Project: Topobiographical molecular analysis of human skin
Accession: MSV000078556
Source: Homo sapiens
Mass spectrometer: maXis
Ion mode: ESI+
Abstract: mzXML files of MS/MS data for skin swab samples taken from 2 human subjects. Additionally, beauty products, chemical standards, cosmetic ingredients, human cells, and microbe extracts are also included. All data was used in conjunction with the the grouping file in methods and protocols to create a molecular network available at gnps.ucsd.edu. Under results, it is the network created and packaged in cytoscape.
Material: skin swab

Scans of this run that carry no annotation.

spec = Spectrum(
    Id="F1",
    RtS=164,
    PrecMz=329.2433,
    ms2={97.077: 6, 105.032: 20, 137.063: 9, 149.059: 100, 155.108: 9, 158.093: 6, 175.125: 7, 183.096: 7, 202.079: 6, 227.110: 7, 232.132: 7, 237.090: 14, 287.124: 21, 291.203: 8, 302.093: 12, 304.135: 7, 312.190: 16, 327.213: 12}
)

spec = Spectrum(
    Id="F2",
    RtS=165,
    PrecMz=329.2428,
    ms2={105.033: 38, 116.071: 13, 139.031: 12, 149.060: 100, 163.079: 13, 175.038: 15, 175.119: 17, 185.055: 11, 189.074: 14, 205.063: 11, 209.116: 16, 256.081: 12, 286.284: 15, 287.129: 22, 293.114: 19, 294.174: 21, 301.106: 11, 301.154: 11}
)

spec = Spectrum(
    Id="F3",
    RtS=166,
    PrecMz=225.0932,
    ms2={107.088: 6, 119.048: 12, 123.079: 6, 147.044: 11, 149.062: 6, 149.097: 7, 164.043: 5, 167.108: 6, 175.039: 63, 176.042: 7, 192.043: 14, 207.065: 100, 207.099: 5, 207.137: 5, 208.067: 9, 209.152: 11, 223.093: 5, 223.130: 6}
)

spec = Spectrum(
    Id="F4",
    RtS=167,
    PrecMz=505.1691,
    ms2={105.034: 62, 125.065: 47, 133.102: 100, 145.064: 47, 151.117: 49, 168.091: 51, 181.051: 74, 211.094: 43, 261.111: 75, 279.125: 45, 279.161: 45, 341.136: 53, 343.162: 45, 381.008: 49, 412.877: 49, 417.166: 47, 433.066: 47, 502.183: 53}
)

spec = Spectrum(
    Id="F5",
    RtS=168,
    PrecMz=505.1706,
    ms2={110.073: 29, 133.101: 50, 147.046: 50, 181.050: 100, 182.054: 50, 191.147: 39, 209.150: 38, 233.154: 29, 281.135: 60, 296.103: 32, 307.156: 48, 344.083: 30, 351.081: 33, 375.224: 32, 453.254: 29, 481.932: 35, 488.862: 32, 503.124: 32}
)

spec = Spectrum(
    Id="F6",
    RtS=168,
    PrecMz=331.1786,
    ms2={105.033: 31, 139.052: 9, 149.060: 100, 151.042: 9, 151.074: 17, 166.077: 9, 167.071: 12, 181.059: 12, 189.092: 10, 209.061: 11, 237.091: 15, 240.083: 11, 259.112: 15, 277.126: 19, 281.119: 10, 285.116: 14, 287.129: 22, 313.147: 18}
)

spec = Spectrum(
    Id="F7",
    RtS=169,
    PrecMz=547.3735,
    ms2={133.086: 100, 137.060: 10, 177.114: 79, 178.117: 12, 207.069: 11, 221.138: 32, 265.165: 22, 290.089: 10, 293.134: 15, 307.144: 16, 309.189: 11, 310.187: 14, 337.105: 14, 338.105: 10, 418.108: 14, 459.283: 14, 503.300: 18, 531.322: 11}
)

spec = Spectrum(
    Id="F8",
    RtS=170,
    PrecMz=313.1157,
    ms2={105.032: 62, 134.064: 15, 149.060: 100, 151.038: 26, 165.069: 11, 168.072: 11, 181.065: 14, 209.121: 12, 235.079: 20, 237.088: 12, 251.108: 13, 253.128: 12, 259.115: 11, 277.121: 15, 278.122: 18, 279.137: 16, 295.082: 14, 295.129: 13}
)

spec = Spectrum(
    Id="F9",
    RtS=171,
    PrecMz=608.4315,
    ms2={128.060: 15, 133.086: 23, 155.033: 22, 181.052: 21, 251.122: 14, 265.142: 16, 267.156: 90, 268.160: 43, 308.157: 17, 309.188: 19, 353.219: 15, 365.143: 18, 369.207: 15, 495.217: 15, 548.330: 21, 591.162: 17, 591.360: 100, 592.356: 16}
)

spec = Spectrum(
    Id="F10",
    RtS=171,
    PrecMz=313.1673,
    ms2={105.034: 24, 123.116: 8, 126.110: 7, 133.065: 8, 141.057: 7, 147.116: 7, 149.059: 100, 151.039: 15, 165.069: 9, 181.067: 11, 207.052: 8, 211.081: 10, 219.142: 8, 226.098: 7, 234.099: 8, 253.090: 7, 261.007: 7, 277.134: 11}
)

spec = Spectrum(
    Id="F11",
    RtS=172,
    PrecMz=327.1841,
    ms2={103.052: 13, 103.097: 7, 107.071: 32, 123.081: 10, 133.066: 10, 137.059: 23, 147.080: 7, 163.073: 14, 163.133: 100, 164.136: 23, 175.038: 7, 181.049: 8, 245.104: 7, 285.278: 14, 295.128: 7, 297.988: 7, 319.149: 7, 325.203: 8}
)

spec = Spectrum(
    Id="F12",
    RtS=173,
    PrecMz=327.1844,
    ms2={101.096: 8, 103.055: 7, 107.071: 46, 108.074: 14, 131.086: 11, 133.064: 9, 137.060: 24, 163.074: 21, 163.133: 100, 164.135: 19, 165.138: 7, 263.105: 8, 277.083: 11, 285.282: 7, 286.281: 8, 295.130: 17, 325.169: 8, 325.203: 7}
)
